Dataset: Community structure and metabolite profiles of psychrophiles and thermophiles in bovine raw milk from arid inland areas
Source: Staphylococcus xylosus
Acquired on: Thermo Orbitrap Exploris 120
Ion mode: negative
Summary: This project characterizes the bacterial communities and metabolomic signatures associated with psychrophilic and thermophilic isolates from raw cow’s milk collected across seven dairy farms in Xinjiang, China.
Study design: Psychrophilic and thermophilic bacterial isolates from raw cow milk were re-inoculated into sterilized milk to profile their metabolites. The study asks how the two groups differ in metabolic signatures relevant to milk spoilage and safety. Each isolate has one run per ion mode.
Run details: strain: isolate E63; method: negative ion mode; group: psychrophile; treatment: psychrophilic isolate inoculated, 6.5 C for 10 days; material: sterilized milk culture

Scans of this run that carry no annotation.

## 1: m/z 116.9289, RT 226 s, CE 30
73.030 / 1%; 99.926 / 2%; 116.929 / 100%

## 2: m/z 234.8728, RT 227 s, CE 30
78.724 / 40%; 93.619 / 35%; 102.660 / 41%; 234.873 / 100%

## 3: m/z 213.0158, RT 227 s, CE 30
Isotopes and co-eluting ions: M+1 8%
50.789 / 10%; 56.594 / 10%; 164.500 / 9%; 165.711 / 9%; 173.724 / 10%; 197.992 / 100%; 213.016 / 45%

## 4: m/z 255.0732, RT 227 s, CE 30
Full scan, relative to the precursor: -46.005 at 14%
75.737 / 100%

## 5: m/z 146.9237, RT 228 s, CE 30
44.998 / 59%; 51.252 / 32%; 53.675 / 38%; 102.934 / 73%; 105.213 / 41%; 118.967 / 100%; 140.305 / 35%

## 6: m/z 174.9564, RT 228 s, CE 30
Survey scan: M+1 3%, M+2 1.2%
44.998 / 20%; 112.049 / 5%; 118.967 / 9%; 130.059 / 5%; 146.962 / 100%; 174.956 / 8%

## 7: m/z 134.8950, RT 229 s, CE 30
59.940 / 1%; 92.026 / 1%; 134.895 / 100%

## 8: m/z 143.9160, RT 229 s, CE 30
99.926 / 100%; 143.916 / 28%

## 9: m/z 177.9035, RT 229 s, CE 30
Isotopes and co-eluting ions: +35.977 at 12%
97.968 / 28%; 171.889 / 28%; 177.904 / 100%

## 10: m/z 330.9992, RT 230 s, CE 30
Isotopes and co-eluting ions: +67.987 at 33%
50.159 / 91%; 54.394 / 84%; 62.241 / 85%; 91.557 / 89%; 95.123 / 86%; 122.082 / 93%; 172.306 / 100%; 177.411 / 91%; 244.848 / 100%; 318.519 / 95%

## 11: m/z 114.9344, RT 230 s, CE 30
66.357 / 8%; 67.352 / 8%; 68.728 / 7%; 70.212 / 8%; 114.934 / 100%

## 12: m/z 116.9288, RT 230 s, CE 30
73.030 / 1%; 99.926 / 2%; 116.929 / 100%

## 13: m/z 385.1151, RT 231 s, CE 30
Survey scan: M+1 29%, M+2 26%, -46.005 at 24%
84.006 / 43%; 88.108 / 45%; 91.031 / 44%; 132.128 / 42%; 159.046 / 100%; 161.886 / 42%; 169.016 / 42%; 207.933 / 39%; 284.051 / 40%

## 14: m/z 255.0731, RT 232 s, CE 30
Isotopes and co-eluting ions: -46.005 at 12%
103.497 / 100%

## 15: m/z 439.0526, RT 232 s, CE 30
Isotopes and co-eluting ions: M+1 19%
96.124 / 100%; 104.011 / 82%; 239.878 / 89%; 290.990 / 87%; 297.916 / 96%; 305.850 / 86%

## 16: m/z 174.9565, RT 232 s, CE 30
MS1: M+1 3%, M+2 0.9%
44.998 / 20%; 112.049 / 7%; 118.967 / 9%; 130.059 / 6%; 146.962 / 100%; 174.956 / 9%

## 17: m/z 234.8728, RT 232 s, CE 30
50.046 / 63%; 57.698 / 48%; 95.839 / 54%; 141.563 / 53%; 163.274 / 46%; 168.655 / 48%; 191.863 / 49%; 215.308 / 49%; 234.873 / 100%

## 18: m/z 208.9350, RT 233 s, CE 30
47.690 / 85%; 48.778 / 92%; 62.122 / 100%; 64.843 / 83%; 141.473 / 95%

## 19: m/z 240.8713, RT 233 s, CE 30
59.620 / 26%; 173.536 / 24%; 240.873 / 100%

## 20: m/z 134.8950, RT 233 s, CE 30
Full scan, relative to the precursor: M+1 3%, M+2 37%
92.026 / 1%; 134.895 / 100%

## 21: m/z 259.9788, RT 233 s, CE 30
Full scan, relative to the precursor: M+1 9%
95.916 / 47%; 165.843 / 61%; 241.970 / 92%; 259.979 / 100%

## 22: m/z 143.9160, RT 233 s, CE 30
99.926 / 100%; 143.916 / 32%

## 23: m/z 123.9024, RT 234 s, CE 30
46.968 / 13%; 86.971 / 12%; 94.030 / 20%; 123.902 / 100%

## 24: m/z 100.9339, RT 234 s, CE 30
57.035 / 18%; 59.014 / 25%; 73.030 / 58%; 100.934 / 100%

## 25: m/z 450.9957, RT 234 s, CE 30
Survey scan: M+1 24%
51.923 / 63%; 64.075 / 56%; 163.008 / 57%; 349.153 / 53%; 450.998 / 100%

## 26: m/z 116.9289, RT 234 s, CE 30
73.030 / 1%; 99.926 / 2%; 116.929 / 100%

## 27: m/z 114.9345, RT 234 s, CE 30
44.411 / 7%; 59.239 / 7%; 109.673 / 7%; 114.934 / 100%

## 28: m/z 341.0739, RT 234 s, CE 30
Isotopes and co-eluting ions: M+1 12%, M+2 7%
77.942 / 33%; 90.987 / 100%; 96.961 / 47%; 119.085 / 26%; 166.948 / 82%

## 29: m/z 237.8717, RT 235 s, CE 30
59.026 / 29%; 60.267 / 29%; 80.640 / 29%; 91.678 / 31%; 98.023 / 26%; 99.669 / 29%; 237.872 / 100%

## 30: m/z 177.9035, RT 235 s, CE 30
65.971 / 22%; 159.045 / 100%; 175.041 / 32%; 177.903 / 56%

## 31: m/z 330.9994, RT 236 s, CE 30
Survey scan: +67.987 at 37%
56.910 / 77%; 82.209 / 87%; 86.379 / 82%; 110.459 / 90%; 184.098 / 100%

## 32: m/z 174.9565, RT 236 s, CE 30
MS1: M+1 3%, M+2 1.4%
44.998 / 20%; 112.049 / 5%; 118.967 / 9%; 130.059 / 6%; 146.962 / 100%; 174.956 / 8%

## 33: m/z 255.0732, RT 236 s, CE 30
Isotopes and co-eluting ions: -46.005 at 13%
53.256 / 81%; 66.599 / 75%; 67.541 / 87%; 85.192 / 85%; 117.133 / 76%; 118.703 / 88%; 140.277 / 100%; 166.953 / 85%

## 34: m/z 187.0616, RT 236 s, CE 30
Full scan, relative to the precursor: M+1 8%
105.737 / 100%

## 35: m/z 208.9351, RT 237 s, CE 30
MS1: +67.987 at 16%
47.244 / 90%; 63.796 / 95%; 75.698 / 87%; 126.527 / 95%; 165.720 / 100%

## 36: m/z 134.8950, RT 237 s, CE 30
69.003 / 1%; 134.895 / 100%

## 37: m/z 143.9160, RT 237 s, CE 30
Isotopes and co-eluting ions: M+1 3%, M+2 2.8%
99.926 / 100%; 143.916 / 29%

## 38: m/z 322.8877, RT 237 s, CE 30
51.298 / 90%; 54.457 / 84%; 61.220 / 83%; 75.713 / 90%; 119.497 / 92%; 207.925 / 87%; 237.463 / 87%; 298.711 / 100%

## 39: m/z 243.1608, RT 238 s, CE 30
149.129 / 55%; 159.135 / 51%; 174.956 / 62%; 225.150 / 100%; 243.163 / 74%

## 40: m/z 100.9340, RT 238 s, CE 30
57.035 / 11%; 59.014 / 15%; 73.030 / 54%; 100.934 / 100%

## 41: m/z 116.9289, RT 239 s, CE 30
73.030 / 1%; 99.926 / 2%; 116.929 / 100%

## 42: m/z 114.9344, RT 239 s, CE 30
42.059 / 7%; 42.667 / 7%; 50.734 / 7%; 56.825 / 7%; 101.977 / 7%; 114.934 / 100%

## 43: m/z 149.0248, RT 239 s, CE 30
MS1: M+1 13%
54.761 / 27%; 63.676 / 31%; 149.025 / 100%

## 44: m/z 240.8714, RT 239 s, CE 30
57.530 / 22%; 77.764 / 23%; 89.143 / 26%; 91.472 / 26%; 94.426 / 22%; 95.370 / 28%; 148.738 / 24%; 177.270 / 23%; 186.355 / 23%; 240.872 / 100%

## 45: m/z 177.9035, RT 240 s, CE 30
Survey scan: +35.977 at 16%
94.954 / 31%; 104.007 / 29%; 177.904 / 100%

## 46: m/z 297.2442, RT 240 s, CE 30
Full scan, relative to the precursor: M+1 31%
50.512 / 29%; 77.615 / 27%; 110.865 / 29%; 271.192 / 29%; 297.246 / 100%

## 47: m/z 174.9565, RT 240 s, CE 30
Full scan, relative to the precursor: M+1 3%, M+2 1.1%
44.998 / 21%; 112.049 / 5%; 118.966 / 8%; 130.059 / 6%; 146.962 / 100%; 174.956 / 9%

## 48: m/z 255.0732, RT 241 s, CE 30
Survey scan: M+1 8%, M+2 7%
89.810 / 100%; 98.198 / 72%; 112.184 / 69%; 127.464 / 62%

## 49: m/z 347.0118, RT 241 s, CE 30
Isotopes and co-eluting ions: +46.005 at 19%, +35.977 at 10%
71.091 / 98%; 115.149 / 91%; 128.008 / 80%; 152.188 / 87%; 152.964 / 89%; 160.015 / 75%; 202.256 / 100%

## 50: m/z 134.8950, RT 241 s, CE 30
92.026 / 1%; 99.926 / 1%; 134.895 / 100%

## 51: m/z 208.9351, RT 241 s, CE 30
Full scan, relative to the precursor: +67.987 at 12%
57.277 / 86%; 73.677 / 80%; 95.555 / 100%; 154.489 / 91%
